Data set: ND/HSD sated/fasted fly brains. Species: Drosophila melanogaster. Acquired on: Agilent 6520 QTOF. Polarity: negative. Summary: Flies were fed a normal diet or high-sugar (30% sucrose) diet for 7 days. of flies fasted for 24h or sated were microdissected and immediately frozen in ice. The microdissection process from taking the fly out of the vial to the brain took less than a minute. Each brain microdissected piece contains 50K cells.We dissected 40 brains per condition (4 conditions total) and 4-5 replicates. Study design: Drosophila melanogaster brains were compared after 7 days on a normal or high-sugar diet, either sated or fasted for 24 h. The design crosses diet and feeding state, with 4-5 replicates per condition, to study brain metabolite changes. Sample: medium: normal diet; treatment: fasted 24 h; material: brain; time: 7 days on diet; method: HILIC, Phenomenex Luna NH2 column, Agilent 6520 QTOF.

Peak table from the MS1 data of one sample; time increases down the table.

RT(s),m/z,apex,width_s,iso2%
771,556.942,1.0e3,9,-
771,143.021,9.7e2,30,-
771,392.854,8.3e2,14,-
771,306.934,7.7e2,12,-
772,143.107,8.7e2,22,-
773,358.941,1.6e3,41,-
774,652.849,8.6e2,10,-
774,534.817,7.5e2,13,-
774,572.916,7.2e2,8,-
775,283.261,8.2e2,6,-
775,490.914,7.0e2,12,-
776,402.988,1.3e3,12,-
776,540.903,7.2e2,11,-
777,328.897,1.6e3,19,-
777,346.019,1.1e3,20,-
777,306.026,1.1e3,10,-
777,177.984,1.0e3,6,-
777,410.896,9.6e2,6,-
777,264.922,6.9e2,6,-
777,458.824,6.7e2,19,-
778,178.981,1.1e3,8,-
778,628.856,8.3e2,18,-
778,369.977,6.6e2,7,-
779,392.936,2.0e3,32,-
779,548.952,7.4e2,9,-
780,376.905,1.3e3,46,-
781,956.970,2.1e3,15,-
781,691.975,1.3e3,12,-
781,1030.011,9.8e2,16,-
781,458.907,9.5e2,29,-
781,416.895,9.1e2,27,-
781,967.997,7.6e2,22,-
782,164.974,1.2e3,26,-
783,360.986,8.1e2,9,-
783,288.967,7.8e2,19,-
784,302.948,1.7e3,38,-
784,222.933,1.6e3,25,-
784,262.942,1.5e3,13,-
784,384.950,1.3e3,42,-
784,329.986,1.2e3,36,-
784,247.983,9.5e2,35,-
784,612.803,7.1e2,12,-
784,486.880,6.6e2,16,-
785,534.812,1.1e3,12,-
785,392.862,8.7e2,39,-
785,380.928,8.2e2,31,-
785,220.944,7.4e2,22,-
788,248.973,1.5e3,25,-
788,540.829,8.6e2,29,-
788,528.812,7.3e2,15,-
789,344.950,1.8e3,21,-
789,255.232,1.4e3,50,-
789,330.992,7.8e2,15,-
789,556.795,7.6e2,35,-
790,310.931,2.4e3,36,-
790,466.951,1.2e3,27,-
790,440.871,9.5e2,25,-
792,157.123,1.9e3,67,-
792,594.784,9.0e2,19,-
792,562.810,7.4e2,30,-
793,506.828,7.9e2,11,-
793,257.045,7.4e2,14,-
794,177.983,1.0e3,48,-
794,612.792,9.3e2,25,-
794,354.858,8.8e2,24,-
794,258.924,7.0e2,38,-
795,352.861,2.2e3,51,-
795,258.986,1.8e3,48,-
795,152.938,9.9e2,39,-
795,354.863,7.7e2,10,-
795,288.894,6.7e2,24,-
795,174.950,6.7e2,16,-
796,350.869,1.1e3,20,-
796,230.925,9.8e2,33,-
796,336.906,9.0e2,18,-
796,344.865,8.5e2,27,-
796,238.901,7.1e2,15,-
796,458.835,6.6e2,5,-
797,220.942,8.6e2,7,-
797,512.830,7.4e2,55,-
798,440.947,7.7e2,12,-
798,183.005,7.7e2,8,-
799,400.866,2.0e3,29,-
799,262.950,1.6e3,27,-
799,238.958,1.1e3,35,-
800,334.896,2.2e3,69,-
800,134.973,9.8e2,40,-
800,178.982,7.8e2,31,-
801,434.856,1.1e3,31,-
801,326.908,7.3e2,35,-
802,228.931,2.5e3,88,-
802,380.928,8.9e2,13,-
805,456.834,7.2e2,10,-
806,283.263,9.5e2,35,-
806,434.861,6.9e2,10,-
808,238.952,7.4e2,8,-
809,156.988,8.9e2,44,-
809,522.806,7.4e2,20,-
810,276.941,1.9e3,100,-
810,450.830,8.1e2,30,-
811,180.945,9.7e2,12,-
812,286.903,1.4e3,11,-
812,280.904,7.1e2,4,-
812,257.042,7.1e2,14,-
813,368.908,9.2e2,5,-
813,164.968,8.3e2,18,-
813,292.895,7.8e2,12,-
813,320.904,7.1e2,11,-
813,288.897,6.9e2,11,-
814,232.926,2.0e3,7,-
814,416.845,9.0e2,35,-
814,1002.925,8.0e2,13,-
815,456.840,7.6e2,10,-
815,336.962,6.5e2,9,-
819,176.926,8.9e2,13,-
819,1002.917,7.5e2,18,-
820,204.913,1.8e3,32,-
820,1041.042,1.5e3,13,-
820,222.932,9.0e2,10,-
821,344.954,7.6e2,31,-
822,283.265,6.7e2,26,-
823,180.948,9.2e2,4,-
824,255.231,1.3e3,6,-
826,302.147,6.6e2,23,-
832,174.955,1.1e3,30,-
832,254.905,9.7e2,6,-
833,195.085,1.9e3,24,-
833,230.925,1.0e3,25,-
833,115.076,7.8e2,9,-
835,122.967,2.4e3,56,-
835,344.868,7.8e2,24,-
836,223.021,1.1e3,25,-
836,368.973,7.0e2,5,-
836,234.925,6.6e2,14,-
837,248.972,1.6e3,32,-
837,94.981,1.6e3,39,-
837,350.868,1.4e3,54,-
837,255.107,1.3e3,41,-
837,244.904,1.3e3,13,-
837,156.987,1.3e3,21,-
837,416.840,8.3e2,27,-
838,286.907,1.6e3,39,-
838,180.945,1.2e3,22,-
838,223.017,8.6e2,7,-
838,263.008,7.4e2,14,-
839,176.928,1.4e3,58,-
839,292.896,8.8e2,10,-
839,216.925,7.2e2,7,-
840,131.082,2.0e3,50,-
840,280.967,8.5e2,10,-
840,993.000,8.0e2,15,-
840,124.961,7.2e2,23,-
842,956.976,9.1e2,19,-
842,140.938,7.9e2,44,-
843,216.920,8.0e2,23,-
843,993.504,7.2e2,15,-
844,255.233,1.6e3,50,-
845,134.973,1.5e3,32,-
845,1001.478,8.5e2,7,-
845,233.046,8.1e2,32,-
846,195.079,2.1e3,6,-
846,176.044,1.2e3,74,-
846,217.001,1.1e3,25,-
846,238.902,1.0e3,10,-
846,178.059,9.3e2,57,-
846,233.920,6.9e2,8,-
848,157.123,1.8e3,43,-
849,989.977,1.7e3,14,-
849,1000.952,1.3e3,8,-
849,220.943,7.2e2,12,-
850,156.952,2.3e3,56,-
850,173.957,1.9e3,53,-
850,156.984,1.2e3,21,-
850,254.904,9.7e2,11,-
850,258.984,8.7e2,12,-
850,158.950,7.7e2,29,-
850,991.478,7.4e2,13,-
852,195.085,1.8e3,29,-
852,214.935,1.1e3,5,-
852,171.138,9.8e2,53,-
853,174.105,7.3e2,56,-
853,1030.003,7.1e2,9,-
853,178.980,7.0e2,39,-
854,174.952,1.4e3,11,-
854,244.904,9.5e2,9,-
854,227.201,7.3e2,31,-
855,164.974,1.2e3,9,-
855,986.965,8.8e2,18,-
855,216.925,6.9e2,9,-
856,975.957,1.6e3,12,-
856,966.475,1.1e3,15,-
856,260.881,7.0e2,12,-
857,1000.936,1.1e3,14,-
857,180.946,8.3e2,5,-
858,310.885,1.5e3,41,-
858,975.964,1.4e3,12,-
858,292.897,1.0e3,23,-
858,142.018,7.9e2,12,-
860,214.931,1.4e3,19,-
860,238.902,8.4e2,5,-
861,983.979,9.1e2,26,-
862,283.266,6.7e2,14,-
864,262.872,7.2e2,18,-
866,950.958,1.1e3,16,-
866,337.076,1.0e3,22,-
866,235.180,6.6e2,31,-
869,193.054,6.6e2,8,-
870,951.456,1.1e3,16,-
873,233.921,7.3e2,12,-
874,350.867,7.2e2,15,-
876,174.951,1.2e3,11,-
876,230.922,7.7e2,24,-
876,258.924,7.4e2,11,-
877,254.957,2.0e3,10,-
877,283.263,9.4e2,21,-
877,288.910,7.0e2,10,-
878,220.888,7.5e2,13,-
882,983.002,1.9e3,9,-
885,132.936,9.6e2,51,-
886,138.942,2.0e3,80,-
886,254.960,2.0e3,16,-
886,248.972,1.4e3,16,-
886,156.987,1.0e3,30,-
886,152.937,9.6e2,6,-
886,140.939,7.7e2,7,-
886,164.966,6.7e2,12,-
887,210.917,1.3e3,34,-
887,176.927,1.2e3,37,-
887,244.907,1.1e3,10,-
887,254.902,8.3e2,4,-
887,270.933,7.2e2,16,-
888,214.922,7.0e2,11,-
889,174.955,1.6e3,36,-
889,233.924,1.1e3,23,-
890,255.233,1.8e3,71,-
891,254.956,1.7e3,11,-
891,294.897,7.5e2,8,-
891,246.896,7.0e2,15,-
891,352.864,6.9e2,15,-
892,234.921,1.0e3,34,-
892,220.888,8.6e2,16,-
892,228.931,6.9e2,12,-
893,98.952,1.7e3,16,-
893,94.981,1.0e3,23,-
893,233.049,6.6e2,31,-
894,254.903,9.0e2,20,-
895,310.893,1.1e3,7,-
897,208.935,7.4e2,52,-
899,294.902,8.3e2,5,-
900,310.889,9.2e2,14,-
902,238.899,6.7e2,25,-
904,145.097,6.9e2,55,-
906,294.897,9.7e2,8,-
906,336.899,9.6e2,46,-
906,270.879,6.9e2,5,-
908,292.893,1.7e3,60,-
910,234.919,8.5e2,7,-
911,254.957,1.4e3,13,-
911,288.908,7.2e2,30,-
912,270.933,7.0e2,27,-
917,285.100,7.0e2,15,-
921,233.924,1.3e3,33,-
921,283.264,7.8e2,45,-
921,336.896,7.6e2,5,-
921,230.916,7.2e2,15,-
921,352.861,6.6e2,8,-
922,114.927,7.2e2,13,-
923,214.929,9.0e2,16,-
924,248.971,8.5e2,22,-
925,208.931,6.6e2,12,-
926,691.978,2.1e3,5,-
926,1030.013,1.8e3,4,-
926,270.883,6.9e2,4,-
931,286.909,1.5e3,26,-
931,156.985,8.3e2,8,-
932,192.903,9.2e2,40,-
933,210.916,1.3e3,26,-
936,188.935,8.9e2,11,-
940,115.004,2.0e3,15,-
940,88.041,1.0e3,18,-
940,346.987,6.8e2,10,-
941,383.970,8.3e2,12,-
941,194.004,7.7e2,15,-
941,291.924,6.8e2,5,-
942,303.023,1.7e3,11,-
942,275.950,8.1e2,15,-
942,114.019,7.4e2,15,-
943,287.956,7.1e2,12,-
944,283.265,7.5e2,18,-
944,167.020,7.4e2,11,-
946,209.978,1.2e3,11,-
946,310.901,1.0e3,15,-
948,210.916,1.7e3,11,-
948,188.939,1.0e3,15,-
948,301.067,8.4e2,11,-
948,132.135,7.4e2,16,-
948,182.030,7.1e2,11,-
952,128.035,1.8e3,17,-
953,562.036,2.0e3,14,-
953,663.104,1.6e3,14,-
954,578.009,2.4e3,14,-
954,184.002,2.2e3,16,-
956,684.083,6.6e2,17,-
960,131.082,9.0e2,32,-
960,235.180,6.7e2,37,-
961,288.908,8.8e2,23,-
961,208.936,8.7e2,7,-
961,247.040,7.0e2,14,-
962,270.874,8.2e2,13,-
962,283.262,7.9e2,19,-
963,133.032,7.4e2,24,-
963,134.970,7.4e2,19,-
964,194.941,1.8e3,21,-
966,156.987,1.1e3,21,-
967,248.973,1.6e3,38,-
967,236.862,1.4e3,15,-
967,276.856,8.3e2,22,-
968,234.922,1.3e3,18,-
968,176.044,9.9e2,48,-
968,212.907,9.3e2,16,-
968,121.030,9.3e2,27,-
968,134.973,8.9e2,39,-
968,230.859,7.6e2,67,-
968,150.941,7.0e2,10,-
969,143.108,1.2e3,17,-
969,188.935,1.2e3,50,-
969,222.886,7.4e2,16,-
969,192.951,6.6e2,12,-
970,192.954,6.7e2,26,-
971,176.929,9.5e2,21,-
976,270.930,6.7e2,17,-
977,115.076,6.7e2,13,-
978,352.859,7.9e2,8,-
978,208.069,7.1e2,22,-
979,114.926,1.9e3,71,-
979,310.897,1.9e3,36,-
979,188.903,1.5e3,33,-
979,140.938,1.4e3,45,-
979,150.938,1.3e3,33,-
979,288.908,1.0e3,18,-
979,283.266,1.0e3,29,-
979,156.989,8.6e2,16,-
979,152.934,8.6e2,23,-
980,171.138,9.4e2,28,-
981,248.869,1.1e3,23,-
982,294.888,8.0e2,13,-
982,254.884,7.8e2,13,-
983,176.928,8.7e2,39,-
984,234.921,1.4e3,16,-
984,190.900,8.8e2,36,-
985,248.868,1.3e3,12,-
987,269.066,1.3e3,22,-
987,230.910,6.6e2,5,-
988,691.976,2.3e3,6,-
988,1030.014,1.4e3,6,-
988,1031.976,9.8e2,5,-
989,234.924,1.5e3,14,-
989,270.883,1.3e3,9,-
989,236.861,1.2e3,23,-
990,156.946,1.6e3,33,-
990,156.912,1.1e3,12,-
991,288.906,1.0e3,6,-
992,270.877,1.3e3,30,-
992,154.061,7.4e2,46,-
994,196.905,1.0e3,6,-
996,212.909,1.0e3,22,-
996,236.865,9.6e2,13,-
996,277.088,8.4e2,9,-
996,254.877,7.6e2,8,-
998,288.913,7.5e2,7,-
1001,188.904,1.5e3,23,-
1001,196.910,7.4e2,6,-
1002,121.031,7.7e2,16,-
1003,156.987,7.5e2,10,-
1003,115.075,7.2e2,6,-
1004,248.871,8.8e2,26,-
1005,156.942,1.2e3,16,-
1006,249.019,7.4e2,8,-
1007,168.040,6.5e2,7,-
1008,253.019,7.0e2,7,-
1009,294.889,7.8e2,14,-
1009,222.885,7.0e2,6,-
1010,352.859,8.8e2,13,-
1010,168.043,7.2e2,16,-
1011,212.911,7.0e2,13,-
1013,156.985,6.6e2,8,-
1014,270.881,1.2e3,11,-
1015,234.924,1.6e3,21,-
1015,236.860,1.1e3,7,-
1016,196.911,7.2e2,7,-
1017,140.935,1.2e3,18,-
1018,1041.049,6.7e2,7,-
1021,396.860,8.2e2,6,-
1021,1002.929,7.5e2,11,-
1022,192.952,6.9e2,15,-
1023,445.052,2.0e3,11,-
1024,370.866,1.0e3,42,-
1025,312.059,1.0e3,16,-
1025,296.086,8.0e2,14,-
1025,396.866,7.6e2,6,-
